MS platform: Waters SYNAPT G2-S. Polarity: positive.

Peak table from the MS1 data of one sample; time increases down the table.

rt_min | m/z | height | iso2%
1.82 | 220.097 | 2.3e3 | -
1.82 | 163.112 | 2.2e3 | -
1.82 | 153.091 | 2.2e3 | -
1.82 | 162.091 | 2.0e3 | -
1.82 | 238.106 | 1.9e3 | -
1.82 | 152.107 | 1.9e3 | -
1.82 | 150.055 | 1.6e3 | -
1.82 | 106.065 | 1.4e3 | -
1.82 | 173.095 | 1.1e3 | -
1.82 | 117.071 | 1.1e3 | -
1.82 | 235.108 | 1.0e3 | -
1.82 | 327.155 | 9.7e2 | -
1.84 | 130.065 | 9.2e3 | -
1.84 | 158.060 | 4.4e3 | -
1.84 | 271.059 | 4.4e3 | -
1.84 | 316.211 | 4.0e3 | -
1.84 | 174.113 | 3.4e3 | -
1.84 | 372.126 | 3.0e3 | -
1.84 | 289.070 | 2.3e3 | -
1.84 | 204.102 | 2.0e3 | -
1.84 | 207.065 | 1.8e3 | -
1.84 | 327.138 | 1.7e3 | -
1.84 | 185.129 | 1.7e3 | -
1.84 | 333.144 | 1.6e3 | -
1.84 | 317.152 | 1.6e3 | -
1.84 | 388.100 | 1.1e3 | -
1.84 | 327.143 | 9.0e2 | -
1.84 | 358.144 | 6.5e2 | -
1.84 | 304.120 | 6.3e2 | -
1.84 | 265.144 | 5.9e2 | -
1.84 | 103.055 | 5.8e2 | -
1.84 | 206.117 | 5.8e2 | -
1.84 | 202.124 | 5.6e2 | -
1.85 | 227.139 | 7.3e3 | -
1.85 | 285.085 | 5.3e3 | -
1.85 | 310.165 | 5.2e3 | -
1.85 | 195.101 | 4.4e3 | -
1.85 | 256.154 | 3.6e3 | -
1.85 | 387.162 | 2.3e3 | -
1.85 | 254.138 | 2.0e3 | -
1.85 | 223.143 | 1.9e3 | -
1.85 | 283.112 | 1.6e3 | -
1.85 | 246.170 | 1.5e3 | -
1.85 | 230.083 | 1.3e3 | -
1.85 | 238.144 | 1.3e3 | -
1.85 | 236.129 | 8.5e2 | -
1.85 | 248.092 | 6.8e2 | -
1.85 | 145.065 | 5.0e2 | -
1.87 | 244.097 | 8.2e3 | -
1.87 | 209.129 | 8.1e3 | -
1.87 | 276.126 | 7.3e3 | -
1.87 | 174.091 | 6.1e3 | -
1.87 | 160.076 | 3.9e3 | -
1.87 | 231.112 | 3.6e3 | -
1.87 | 181.086 | 3.4e3 | -
1.87 | 362.084 | 2.8e3 | -
1.87 | 266.138 | 2.8e3 | -
1.87 | 425.153 | 2.6e3 | -
1.87 | 163.075 | 2.4e3 | -
1.87 | 232.134 | 1.8e3 | -
1.87 | 308.131 | 1.6e3 | -
1.87 | 188.107 | 1.6e3 | -
1.87 | 135.080 | 1.6e3 | -
1.87 | 211.132 | 9.6e2 | -
1.87 | 309.181 | 9.2e2 | -
1.87 | 172.076 | 5.9e2 | -
1.87 | 115.055 | 5.5e2 | -
1.89 | 189.127 | 8.0e3 | -
1.89 | 269.149 | 7.8e3 | -
1.89 | 270.133 | 6.9e3 | -
1.89 | 166.086 | 5.9e3 | -
1.89 | 180.066 | 5.6e3 | -
1.89 | 207.138 | 5.6e3 | -
1.89 | 145.029 | 5.3e3 | -
1.89 | 177.091 | 5.0e3 | -
1.89 | 149.096 | 5.0e3 | -
1.89 | 261.090 | 4.5e3 | -
1.89 | 132.102 | 4.0e3 | -
1.89 | 123.044 | 2.7e3 | -
1.89 | 201.124 | 2.3e3 | -
1.89 | 252.122 | 2.3e3 | -
1.89 | 181.097 | 2.3e3 | -
1.89 | 214.086 | 2.1e3 | -
1.89 | 290.143 | 1.9e3 | -
1.89 | 147.117 | 1.7e3 | -
1.89 | 168.080 | 1.7e3 | -
1.89 | 171.116 | 1.4e3 | -
1.89 | 257.151 | 7.1e2 | -
1.92 | 208.133 | 8.8e3 | -
1.92 | 158.081 | 6.4e3 | -
1.92 | 343.136 | 3.5e3 | -
1.92 | 143.072 | 2.3e3 | -
1.92 | 331.131 | 1.8e3 | -
1.93 | 161.108 | 4.8e3 | -
1.93 | 158.096 | 4.8e3 | -
1.93 | 163.123 | 3.8e3 | -
1.93 | 162.091 | 3.4e3 | -
1.93 | 128.071 | 3.4e3 | -
1.93 | 122.060 | 3.3e3 | -
1.93 | 176.107 | 3.3e3 | -
